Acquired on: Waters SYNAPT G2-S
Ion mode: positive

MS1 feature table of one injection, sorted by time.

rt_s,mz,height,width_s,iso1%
394,165.071,1.0e3,92,-
394,197.132,8.3e2,82,-
398,339.178,2.3e3,38,-
398,249.110,2.2e3,50,-
398,303.157,2.2e3,75,-
398,397.254,2.1e3,38,-
398,245.153,1.9e3,53,-
398,565.331,1.9e3,38,-
398,389.193,1.9e3,67,-
398,227.110,1.7e3,33,-
398,409.219,1.5e3,67,-
398,393.188,1.4e3,38,-
398,291.195,1.3e3,70,-
403,151.075,2.9e3,29,-
403,359.218,2.8e3,26,-
403,283.205,2.2e3,21,-
403,307.188,2.2e3,43,-
403,291.157,2.0e3,72,-
403,275.200,1.8e3,67,-
403,351.214,1.8e3,58,-
403,193.122,1.7e3,82,-
403,428.278,1.4e3,29,-
403,273.148,1.2e3,21,-
406,118.066,2.7e3,75,-
406,395.204,2.3e3,26,-
406,175.112,2.3e3,70,-
406,217.159,2.1e3,63,-
406,433.182,1.6e3,17,-
406,237.185,1.5e3,55,-
406,241.195,8.8e2,29,-
410,109.102,3.1e3,75,-
410,177.091,2.7e3,58,-
410,215.106,2.2e3,38,-
410,149.133,2.1e3,53,-
410,273.185,2.1e3,50,-
410,175.148,2.0e3,74,-
410,137.133,2.0e3,29,-
410,231.174,1.7e3,43,-
410,183.117,1.7e3,75,-
410,563.319,1.6e3,46,-
410,157.102,1.6e3,70,-
410,333.167,1.1e3,33,-
415,289.178,2.9e3,29,-
415,299.200,2.6e3,43,-
415,355.209,2.5e3,33,-
415,207.174,2.4e3,38,-
415,185.132,2.2e3,67,-
415,463.192,2.0e3,43,-
415,363.215,1.8e3,62,-
415,361.235,1.5e3,25,-
415,251.201,1.0e3,36,-
415,335.221,9.3e2,41,-
418,413.265,2.8e3,107,28
418,455.225,2.4e3,22,-
418,347.183,1.6e3,41,-
418,545.307,1.5e3,29,-
418,309.206,1.3e3,46,-
418,371.181,1.1e3,29,-
423,379.209,2.2e3,36,-
423,251.164,2.2e3,70,-
423,425.215,1.8e3,34,-
423,339.268,1.7e3,36,-
423,333.205,1.3e3,74,-
423,152.063,1.1e3,32,-
423,271.169,1.1e3,25,-
423,337.198,7.6e2,32,-
427,309.167,2.6e3,70,-
427,631.342,2.3e3,24,-
427,679.398,2.3e3,12,-
427,301.159,2.0e3,29,-
427,252.159,1.5e3,25,-
427,331.190,1.4e3,41,-
427,337.201,6.7e2,49,-
432,467.223,2.8e3,29,-
432,533.343,2.3e3,33,-
432,417.152,1.6e3,29,-
435,459.195,2.5e3,24,-
435,443.225,1.7e3,41,-
435,361.198,1.7e3,34,-
435,397.221,1.5e3,53,-
435,447.250,1.5e3,12,-
439,437.252,1.6e3,17,-
444,469.240,2.1e3,37,-
444,495.257,1.5e3,34,-
444,179.070,8.7e2,13,-
444,101.966,3.9e2,69,-
447,345.165,3.6e2,33,-
452,387.251,3.0e3,25,-
452,405.223,1.1e3,24,-
452,353.194,7.9e2,24,-
452,349.235,5.5e2,25,-
455,228.269,1.8e3,28,-
455,449.250,1.6e3,17,-
455,471.258,1.4e3,33,-
455,311.161,1.1e3,20,-
455,220.113,5.6e2,45,-
455,221.116,2.8e2,36,-
460,217.122,1.8e3,20,-
460,497.270,1.1e3,20,-
460,371.163,7.0e2,24,-
464,350.254,2.9e3,28,27
464,505.276,2.7e3,20,-
464,317.135,9.4e2,20,-
464,429.240,4.0e2,57,-
467,443.201,3.1e3,20,-
467,205.195,9.2e2,33,-
467,367.208,7.6e2,20,-
467,465.283,4.0e2,41,-
467,149.082,2.4e2,28,-
472,259.168,1.5e3,28,-
472,140.994,6.8e2,77,-
472,343.186,5.8e2,41,-
472,119.956,5.3e2,21,-
472,125.972,2.8e2,56,-
475,329.208,2.1e3,16,-
480,337.235,3.1e3,16,-
480,285.203,2.4e3,16,-
480,345.203,1.5e3,20,-
480,100.511,1.1e3,80,-
480,381.225,1.0e3,23,-
480,245.151,8.9e2,16,-
480,101.958,3.5e2,64,-
484,142.986,5.0e2,60,-
484,134.070,3.8e2,28,-
484,399.239,3.0e2,41,-
484,283.224,2.8e2,20,-
488,117.960,1.2e3,130,-
488,351.214,1.1e3,20,-
488,323.161,8.7e2,23,-
488,165.991,7.1e2,126,-
488,282.223,6.8e2,40,-
488,116.973,4.6e2,78,-
488,137.965,2.3e2,33,-
492,311.130,4.2e2,33,-
495,249.183,1.0e3,23,-
495,250.186,3.8e2,23,-
495,307.222,3.3e2,36,-
495,138.981,2.9e2,61,-
495,223.171,2.9e2,28,-
500,315.195,2.0e3,25,-
500,402.356,1.7e3,13,25
500,436.345,1.1e3,25,47
500,321.204,8.5e2,23,-
500,325.198,5.8e2,32,-
500,135.926,3.2e2,53,-
500,337.322,3.2e2,20,-
500,283.262,2.7e2,28,-
504,385.178,2.1e3,36,18
504,304.300,1.8e3,20,-
504,112.967,6.6e2,20,-
504,365.229,4.5e2,36,-
508,115.965,2.7e3,252,-
508,724.417,1.2e3,12,-
508,243.136,7.2e2,28,-
508,636.369,7.2e2,12,-
508,680.892,6.9e2,16,-
508,287.198,6.9e2,23,-
508,401.151,4.5e2,85,-
508,215.890,3.7e2,81,-
508,100.015,3.4e2,56,-
508,218.108,2.9e2,41,-
512,263.199,1.7e3,25,-
512,357.225,1.1e3,25,-
512,243.884,4.5e2,69,-
512,289.124,2.7e2,41,-
512,441.296,2.7e2,40,-
512,107.061,2.2e2,48,-
517,360.362,3.0e3,15,-
517,102.955,8.4e2,72,-
517,379.246,7.6e2,20,-
517,383.309,5.5e2,28,-
517,423.272,5.0e2,69,-
517,143.981,4.9e2,105,-
517,167.987,4.6e2,80,-
517,339.157,3.2e2,45,-
520,428.372,1.6e3,25,-
520,351.193,1.0e3,16,-
520,105.034,7.0e2,32,-
520,445.314,6.6e2,33,-
520,105.070,4.5e2,45,-
520,133.931,4.4e2,85,-
520,353.175,4.2e2,28,-
520,311.197,4.0e2,15,-
520,132.056,4.0e2,100,-
523,269.208,2.5e3,12,-
523,317.208,1.7e3,15,-
523,473.308,1.4e3,17,-
523,279.193,1.3e3,25,-
523,561.361,7.5e2,20,-
523,383.183,7.3e2,23,-
523,361.144,5.1e2,53,-
523,320.255,2.9e2,20,-
523,134.060,2.7e2,53,-
528,133.064,1.9e3,133,-
528,124.965,1.8e3,130,-
528,261.111,1.5e3,40,-
528,143.959,6.1e2,85,-
528,142.990,2.5e2,40,-
532,277.214,1.9e3,20,-
532,126.960,8.6e2,101,-
536,349.235,9.6e2,28,-
536,319.225,7.2e2,57,-
536,508.383,6.9e2,23,-
536,265.253,6.6e2,25,-
536,760.450,6.4e2,20,-
536,346.788,2.1e2,28,-
540,283.224,2.8e3,20,-
540,327.251,1.8e3,24,-
540,678.477,1.3e3,12,-
540,694.408,5.1e2,20,-
540,152.022,2.9e2,52,-
540,367.207,2.7e2,28,-
545,634.450,2.1e3,15,-
545,291.231,1.8e3,20,-
545,343.222,7.8e2,65,-
545,164.081,2.6e2,40,-
548,363.250,2.6e3,17,-
548,174.091,6.4e2,137,-
548,329.158,5.6e2,28,-
552,399.213,1.7e3,29,23
552,321.240,1.3e3,32,-
552,311.219,7.9e2,40,-
552,415.188,5.7e2,20,-
552,455.346,4.8e2,24,-
552,339.156,4.2e2,52,-
552,277.105,2.4e2,28,-
557,376.318,2.3e3,25,-
557,305.245,1.2e3,25,-
557,307.224,9.6e2,25,-
557,221.114,3.2e2,110,-
560,453.281,2.9e3,20,-
560,677.478,1.6e3,12,-
560,531.382,8.0e2,33,-
560,622.469,7.6e2,29,-
560,535.322,6.0e2,29,-
565,385.293,2.8e3,29,-
565,407.276,8.1e2,32,-
565,393.299,6.5e2,73,-
565,581.332,4.8e2,25,-
565,283.264,4.8e2,40,-
565,104.071,4.3e2,150,-
565,164.929,4.2e2,42,-
565,128.956,3.3e2,73,-
565,376.215,3.0e2,33,-
568,301.075,2.2e3,270,23
568,351.251,9.7e2,20,-
568,362.303,8.6e2,20,-
568,319.262,7.2e2,29,-
568,445.168,5.5e2,29,-
568,359.202,5.2e2,37,-
568,174.083,4.6e2,29,-
568,291.156,4.0e2,169,-
568,260.819,2.9e2,45,-
573,373.234,2.4e3,15,-
573,487.360,2.0e3,33,-
573,171.100,1.8e3,250,-
573,443.218,1.8e3,20,-
573,236.167,1.2e3,93,-
573,471.330,1.0e3,32,-
573,114.067,9.7e2,128,-
573,242.847,7.4e2,69,-
573,220.112,7.4e2,82,-
573,130.066,6.8e2,116,-
573,151.098,4.6e2,24,-
573,347.131,4.6e2,205,-
573,430.389,4.5e2,113,-
573,362.762,4.5e2,33,-
573,338.342,4.4e2,45,-
577,185.115,1.5e3,37,-
577,331.208,1.1e3,32,-
577,339.250,9.8e2,32,-
577,258.279,7.4e2,245,-
577,258.822,6.6e2,77,-
577,391.282,6.5e2,29,-
577,137.072,5.3e2,90,-
577,329.229,5.3e2,222,-
577,160.097,5.1e2,52,-
577,185.889,4.6e2,109,-
577,270.977,4.4e2,44,-
577,284.814,4.1e2,82,-
577,326.808,4.0e2,48,-
580,216.837,1.1e3,90,-
580,215.089,9.3e2,48,-
580,429.263,9.1e2,25,-
580,320.863,7.8e2,77,-
580,138.056,7.4e2,85,-
580,441.294,6.5e2,53,-
580,155.155,4.1e2,225,-
580,251.125,4.1e2,189,-
580,540.797,3.5e2,73,-
580,338.109,3.2e2,88,-
585,427.302,1.6e3,33,-
585,166.085,1.5e3,85,-
585,595.345,1.4e3,20,-
585,187.126,1.2e3,266,-
585,325.234,8.0e2,15,-
585,405.172,6.9e2,49,-
585,145.105,5.1e2,133,-
585,359.104,5.0e2,45,-
585,401.143,4.8e2,101,-
585,232.811,4.0e2,45,-
585,140.082,3.2e2,33,-
589,609.361,2.9e3,20,-
589,200.863,2.0e3,93,-
589,383.276,1.6e3,17,-
589,343.131,1.4e3,40,-
589,353.265,1.2e3,17,-
589,252.876,9.9e2,85,-
589,441.322,8.4e2,35,-
589,134.072,6.0e2,60,-
589,329.192,6.0e2,60,-
589,153.067,4.3e2,57,-
589,691.509,4.2e2,21,-
589,259.151,4.1e2,113,-
589,181.094,3.4e2,48,-
589,310.836,3.4e2,52,-
589,524.823,2.9e2,60,-
593,171.150,3.1e3,245,-
593,437.293,1.2e3,28,-
593,637.389,9.2e2,32,-
593,623.373,7.7e2,45,-
593,250.178,7.6e2,37,-
593,846.698,6.4e2,40,-
593,449.198,5.5e2,117,-
593,388.850,3.6e2,90,-
597,343.073,1.4e3,20,-
597,447.100,1.0e3,20,-
597,379.112,9.2e2,28,-
597,336.838,7.6e2,72,-
597,509.342,5.4e2,24,-
597,395.088,5.2e2,24,-
597,495.331,5.1e2,37,-
597,404.823,4.5e2,45,-
597,172.112,3.0e2,23,-
597,188.119,3.0e2,101,-
597,174.103,3.0e2,57,-
597,719.529,2.3e2,40,-
602,315.177,1.2e3,245,-
602,136.022,1.1e3,65,-
602,268.850,1.0e3,72,-
602,373.220,6.9e2,100,-
602,193.133,6.9e2,101,-
602,303.104,5.1e2,105,-
602,190.097,4.4e2,100,-
602,156.080,4.4e2,23,-
602,257.099,4.3e2,104,-
602,359.209,4.0e2,50,-
602,132.078,3.7e2,77,-
602,181.109,3.7e2,124,-
602,273.129,3.1e2,80,-
602,533.221,3.1e2,105,-
602,207.124,3.0e2,20,-
602,179.118,3.0e2,45,-
605,125.083,2.9e3,57,-
605,261.109,2.1e3,153,30
605,361.146,1.6e3,245,-
605,523.360,1.2e3,17,-
605,176.118,1.1e3,32,-
605,239.089,9.4e2,177,-
605,293.172,7.2e2,73,-
605,187.094,5.8e2,85,-
605,382.315,5.6e2,88,-
605,399.250,4.6e2,70,-
605,493.226,4.2e2,32,-
605,444.245,3.1e2,37,-
609,317.120,2.8e3,250,18
609,455.338,1.0e3,20,-
609,207.110,4.8e2,240,-
609,139.098,4.2e2,72,-
609,295.152,3.7e2,101,-
609,343.171,3.4e2,53,-
609,592.812,3.0e2,48,-
609,178.098,2.7e2,25,-
613,199.181,1.3e3,266,-
613,289.125,7.5e2,72,-
613,302.079,6.6e2,45,-
613,136.087,5.8e2,153,-
613,352.809,4.9e2,48,-
613,489.192,4.4e2,68,-
613,443.182,3.9e2,20,-
613,134.097,3.7e2,101,-
613,299.146,3.0e2,32,-
613,733.557,2.8e2,52,-
617,495.339,2.2e3,20,-
617,339.287,1.9e3,21,-
617,284.296,1.7e3,23,-
617,427.209,6.0e2,32,-
617,361.246,4.2e2,77,-
617,244.924,4.1e2,60,-
617,724.783,3.3e2,32,-
617,557.095,3.3e2,37,-
617,284.331,2.9e2,105,-
617,770.847,2.9e2,35,-
622,216.128,9.8e2,92,-
622,139.124,5.6e2,57,-
622,229.104,5.5e2,140,-
622,167.119,4.1e2,57,-
622,327.251,4.0e2,60,-
622,380.896,3.9e2,76,-
625,174.128,1.4e3,237,-
